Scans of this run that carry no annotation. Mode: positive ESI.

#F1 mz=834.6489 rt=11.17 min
[834.6490,100]; [831.6096,1]; [831.1182,1]

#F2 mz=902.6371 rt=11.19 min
[899.6722,4]; [856.6295,4]; [838.6535,2]; [837.6535,4]; [836.6520,18]; [835.6516,55]
[834.6478,100]; [629.2388,2]; [625.2585,3]; [593.2403,3]

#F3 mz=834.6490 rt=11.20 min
[834.6493,100]; [831.6163,1]; [831.1171,1]; [830.6240,1]; [496.3246,1]

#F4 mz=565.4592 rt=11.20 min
[565.4575,100]; [563.4489,5]; [562.5812,1]; [562.5279,2]; [311.1883,1]; [310.2078,1]
[309.2067,4]; [308.2114,1]; [307.1931,4]; [282.2620,1]; [264.2520,1]; [199.1240,1]
[173.1097,2]; [171.0922,1]; [159.0908,1]; [151.0850,1]; [149.1033,1]; [147.0933,2]
[145.0754,2]; [135.0895,1]; [133.0716,1]; [123.0865,1]; [121.0704,2]; [119.0555,1]
[117.0400,1]; [107.0565,2]; [105.0380,2]; [93.0350,2]

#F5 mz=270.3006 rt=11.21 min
[270.2992,100]; [268.2473,3]; [226.2344,13]; [187.2021,6]; [186.1997,24]; [185.1141,2]
[184.1837,6]; [175.1274,2]; [173.1093,3]; [160.0634,2]; [102.0943,3]; [91.0189,2]
[83.0501,3]; [81.0361,2]

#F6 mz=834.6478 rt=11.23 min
[834.6502,100]; [832.7181,2]; [832.6688,1]; [832.6221,2]; [832.1430,1]; [831.6176,3]
[831.1166,3]; [830.6111,1]; [820.6532,1]; [818.6110,1]; [566.4653,1]; [565.4542,2]
[563.4523,1]; [226.9339,3]; [224.1844,1]; [158.9403,1]; [109.0718,1]

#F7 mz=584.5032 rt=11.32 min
[584.5021,100]; [582.4890,13]; [542.4948,15]; [329.2607,6]; [328.2508,20]; [299.2945,8]
[286.2385,12]; [282.2638,8]; [270.2153,6]; [269.2108,16]; [229.1733,5]; [213.1452,8]
[201.1377,5]; [199.1273,6]; [185.1073,6]; [171.0948,7]; [161.1088,14]; [159.0915,20]
[147.0900,8]; [145.0748,5]; [135.0879,7]; [133.0724,11]; [131.0560,5]; [121.0710,10]
[119.0579,8]; [109.0685,8]; [107.0534,16]; [93.0356,6]

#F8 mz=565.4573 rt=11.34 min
[565.4564,100]; [563.4409,5]; [562.5186,1]; [475.3550,1]; [311.2154,1]; [310.2103,8]
[309.2063,27]; [307.1852,3]; [282.2653,1]; [264.2525,4]; [226.9352,1]; [189.1441,1]
[187.1268,1]; [185.1116,2]; [171.0965,1]; [159.0882,1]; [157.0770,1]; [149.1046,2]
[147.0890,1]; [145.0743,1]; [135.0866,2]; [123.0511,1]; [121.0711,2]; [119.0550,1]
[109.0680,2]; [107.0528,2]; [93.0308,1]; [79.0160,1]

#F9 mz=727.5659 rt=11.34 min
[727.5668,100]; [725.5715,3]; [724.5682,3]; [687.4438,3]; [686.4413,7]; [685.4352,17]
[591.4720,3]; [588.5322,2]; [428.3646,7]; [383.3607,2]; [349.1897,4]; [320.1788,16]
[319.1757,74]; [104.0749,2]

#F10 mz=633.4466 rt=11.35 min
[631.5179,5]; [631.4746,3]; [630.5299,2]; [567.4639,8]; [566.4606,37]; [565.4570,100]
[309.2045,3]; [307.1908,12]; [226.9319,2]; [211.1296,2]; [173.1110,2]

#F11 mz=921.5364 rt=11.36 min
[921.5353,16]; [919.6918,17]; [918.5892,5]; [917.6374,2]; [905.5252,8]; [904.5313,8]
[903.5255,11]; [646.2277,6]; [645.2298,17]; [644.2349,20]; [643.2325,43]; [642.2245,11]
[640.2843,4]; [639.2817,5]; [628.2216,13]; [627.2193,36]; [626.2248,42]; [625.2220,100]
[622.2775,3]; [621.2728,5]; [607.2517,2]; [595.1954,3]; [593.1945,5]; [584.2137,2]
[583.2091,6]; [565.1949,2]; [552.2642,6]; [551.2623,7]

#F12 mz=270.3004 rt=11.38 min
[270.2996,100]; [268.2449,7]; [254.2281,3]; [230.1203,3]; [227.2386,5]; [226.2339,11]
[187.2000,3]; [186.1990,30]; [184.1776,2]; [148.0690,2]; [102.0953,3]; [83.0487,3]

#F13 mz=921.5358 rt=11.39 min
[921.5342,10]; [919.6938,4]; [918.5947,2]; [906.5144,2]; [905.5273,6]; [904.5276,7]
[903.5236,8]; [646.2366,4]; [645.2321,16]; [644.2347,19]; [643.2327,35]; [642.2239,9]
[639.2798,2]; [629.2252,2]; [628.2231,12]; [627.2210,39]; [626.2249,40]; [625.2214,100]
[622.2748,3]; [621.2714,2]; [595.1934,2]; [593.1970,7]; [584.2117,2]; [583.2047,4]
[565.1994,4]; [552.2669,2]; [551.2616,3]

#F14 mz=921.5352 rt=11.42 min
[921.5427,10]; [919.6887,13]; [919.5706,7]; [918.5936,13]; [917.5842,12]; [904.5246,9]
[903.5246,8]; [900.5769,12]; [899.5758,7]; [646.2346,7]; [645.2263,14]; [644.2311,25]
[643.2276,44]; [642.2177,8]; [640.2815,14]; [639.2836,18]; [628.2191,7]; [627.2181,47]
[626.2217,48]; [625.2193,100]; [623.2641,11]; [622.2755,33]; [621.2705,42]; [593.1952,6]
[590.2470,7]; [589.2491,7]; [583.2089,6]; [551.2631,7]

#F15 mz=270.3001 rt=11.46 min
[270.3002,100]; [268.2472,2]; [244.1272,2]; [230.1214,3]; [227.2372,2]; [226.2336,14]
[204.0403,2]; [187.2045,3]; [186.1985,35]; [185.0572,2]; [184.1802,3]; [158.1668,2]
[148.0595,2]; [124.0559,2]; [102.0955,6]; [97.0696,2]; [93.0364,3]

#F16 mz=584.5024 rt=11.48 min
[584.5035,100]; [582.4833,8]; [581.5098,5]; [581.4601,5]; [543.4909,5]; [542.4952,12]
[329.2538,5]; [328.2534,14]; [286.2367,6]; [282.2651,12]; [270.2119,5]; [269.2112,15]
[213.1442,5]; [201.1451,7]; [188.1304,6]; [185.1107,6]; [175.1271,4]; [173.1093,9]
[161.1076,9]; [159.0882,5]; [147.0906,8]; [145.0740,6]; [135.0891,7]; [133.0730,7]
[121.0713,6]; [107.0531,5]; [105.0353,5]; [93.0349,8]

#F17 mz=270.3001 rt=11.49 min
[270.3000,100]; [268.2461,4]; [227.2396,3]; [226.2344,18]; [187.2024,4]; [186.1983,30]
[184.1859,3]; [148.0601,3]; [142.1258,4]; [102.0975,5]; [100.0790,3]

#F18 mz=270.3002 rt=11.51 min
[270.2997,100]; [268.2447,6]; [230.1208,3]; [227.2377,6]; [226.2334,25]; [187.2010,6]
[186.2009,38]; [184.1842,5]; [148.0603,6]; [142.1319,6]; [108.0550,2]; [102.0962,4]
[83.0499,3]

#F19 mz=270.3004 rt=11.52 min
[270.2997,100]; [268.2446,6]; [254.2336,3]; [230.1179,4]; [226.2356,28]; [187.2036,7]
[186.1989,58]; [184.1845,4]; [102.0930,4]; [83.0501,3]; [81.0315,3]

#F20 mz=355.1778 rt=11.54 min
[355.1768,100]; [353.1549,12]; [295.1357,5]; [191.0785,5]; [167.0620,6]

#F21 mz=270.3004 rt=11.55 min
[270.2999,100]; [268.2540,3]; [254.2317,2]; [226.2354,12]; [187.2019,4]; [186.1993,29]
[148.0597,2]; [137.1086,2]; [111.0863,2]; [102.0948,4]; [100.0802,2]; [83.0485,2]
[69.0313,2]

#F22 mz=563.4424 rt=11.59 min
[563.4426,100]; [561.5093,8]; [561.3539,5]; [560.5209,30]; [560.3810,3]; [559.5212,2]
[310.2972,3]; [308.1893,2]; [307.1896,8]; [304.2444,2]; [282.2643,4]; [264.2542,2]
[226.9329,3]; [175.1239,2]; [173.1086,3]; [158.9392,7]; [145.0751,2]; [133.0709,3]
[123.0106,2]; [121.0717,6]; [107.0523,3]; [93.0364,3]; [90.9427,2]

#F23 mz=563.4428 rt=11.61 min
[563.4411,100]; [561.5183,12]; [561.4014,4]; [561.3601,4]; [561.3206,4]; [561.1288,3]
[560.5176,32]; [560.4406,3]; [357.1989,3]; [337.1871,2]; [309.3165,2]; [309.2045,4]
[307.1926,9]; [307.0742,2]; [285.2101,3]; [282.2668,4]; [264.2335,2]; [226.9350,4]
[197.1095,4]; [170.0853,2]; [135.0878,4]; [121.0721,3]; [107.0543,2]; [105.0386,4]
[90.9412,3]

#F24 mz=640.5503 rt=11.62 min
[640.5509,100]; [638.5385,26]; [638.4185,2]; [637.5443,3]; [624.5350,2]; [412.3184,2]
[298.1976,2]; [297.1930,17]; [295.1746,3]; [286.2682,2]; [285.2754,3]; [267.2516,3]
[261.0951,2]; [213.1647,2]; [195.1516,4]; [179.1569,2]; [177.1392,3]; [149.1035,3]
[144.0735,5]; [139.0865,3]; [121.0737,2]; [117.0223,2]; [97.0681,3]; [85.0667,2]
[84.9937,12]; [81.0297,2]

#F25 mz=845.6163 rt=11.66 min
[845.6133,100]; [843.6606,10]; [843.5143,2]; [842.6503,13]; [842.5658,2]; [787.5887,1]
[786.6036,4]; [785.5991,5]; [735.5022,1]; [734.4857,2]; [733.4892,3]; [720.6188,1]
[713.5753,1]; [674.4694,2]; [673.4760,3]; [579.4833,1]; [561.3415,1]; [535.2269,1]
[534.2259,1]; [503.2637,1]; [407.3145,1]; [311.2543,1]; [297.0827,5]; [280.0786,2]
[279.0696,5]; [251.0743,1]; [224.1801,3]; [207.0804,2]

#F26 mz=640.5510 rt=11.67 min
[640.5503,100]; [638.5984,2]; [638.5341,31]; [637.5361,7]; [573.4839,2]; [356.3429,2]
[311.2947,2]; [311.1302,2]; [310.2961,2]; [298.1984,2]; [297.1927,19]; [295.1773,3]
[283.2466,5]; [267.2585,5]; [235.1115,3]; [226.9321,3]; [196.1586,2]; [195.1541,9]
[177.1393,6]; [175.1245,3]; [144.0719,4]; [115.0457,2]; [110.0749,2]; [96.0532,3]
[84.9929,26]

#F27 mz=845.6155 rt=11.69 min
[845.6167,100]; [843.6637,10]; [843.5825,1]; [842.6511,15]; [787.6014,1]; [786.6052,2]
[785.5961,11]; [774.5935,1]; [734.4983,2]; [733.4848,6]; [730.5240,2]; [709.5468,1]
[674.4875,2]; [673.4633,3]; [561.3278,3]; [297.0858,8]; [280.0766,2]; [279.0723,16]
[269.0843,1]; [251.0742,2]; [235.0759,3]; [233.0629,4]; [224.1814,2]; [218.0680,1]
[217.0637,2]; [207.0838,2]; [189.0690,1]; [128.1163,2]

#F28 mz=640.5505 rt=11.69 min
[640.5500,100]; [638.6532,3]; [638.5330,29]; [637.6996,2]; [637.5483,2]; [637.2759,2]
[437.1823,3]; [356.3377,2]; [356.2770,3]; [341.2039,2]; [298.2009,8]; [297.1933,24]
[295.1803,6]; [286.2723,2]; [268.2551,2]; [267.2539,4]; [249.2396,3]; [195.1520,5]
[177.1378,5]; [165.1404,3]; [151.1206,3]; [144.0718,3]; [123.0836,3]; [117.0219,4]
[99.0129,5]; [95.0538,4]; [85.0668,2]; [84.9927,10]

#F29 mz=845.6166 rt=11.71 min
[845.6196,100]; [843.6559,12]; [843.6040,2]; [842.6511,10]; [842.5662,1]; [842.2530,1]
[841.6047,1]; [787.6057,1]; [786.5939,6]; [785.5876,5]; [775.6235,1]; [734.4829,1]
[733.4819,4]; [730.5280,1]; [709.5540,2]; [673.4738,2]; [663.5220,1]; [565.2467,1]
[561.3362,1]; [403.2821,1]; [297.0835,10]; [280.0726,3]; [279.0734,13]; [261.0616,2]
[251.0743,1]; [236.0782,1]; [235.0805,1]; [128.1134,1]

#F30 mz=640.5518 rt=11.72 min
[640.5499,100]; [638.5360,21]; [638.3666,2]; [637.6957,3]; [637.5256,2]; [356.2679,4]
[325.2279,4]; [311.2771,2]; [298.1971,6]; [297.1909,22]; [295.1787,5]; [267.2463,2]
[239.0709,2]; [207.1586,2]; [195.1497,6]; [171.0419,2]; [153.1353,2]; [144.0732,2]
[121.0729,3]; [117.0240,4]; [111.0481,2]; [99.0111,3]; [97.0666,3]; [91.0168,2]
[84.9929,17]

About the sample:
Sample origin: Sarcophyton trocheliophorum
Acquired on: maXis
Study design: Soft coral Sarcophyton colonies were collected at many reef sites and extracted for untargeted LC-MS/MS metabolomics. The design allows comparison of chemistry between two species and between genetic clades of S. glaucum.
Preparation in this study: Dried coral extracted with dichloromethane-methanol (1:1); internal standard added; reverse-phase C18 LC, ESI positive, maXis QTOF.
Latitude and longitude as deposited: 7.08 N, 134.26 E
Extract: dichloromethane-methanol (1:1)
Method: C18 reverse phase, ESI positive, maXis
Material: soft coral tissue, dried
Project: Sarcophyton coral samples from Palau
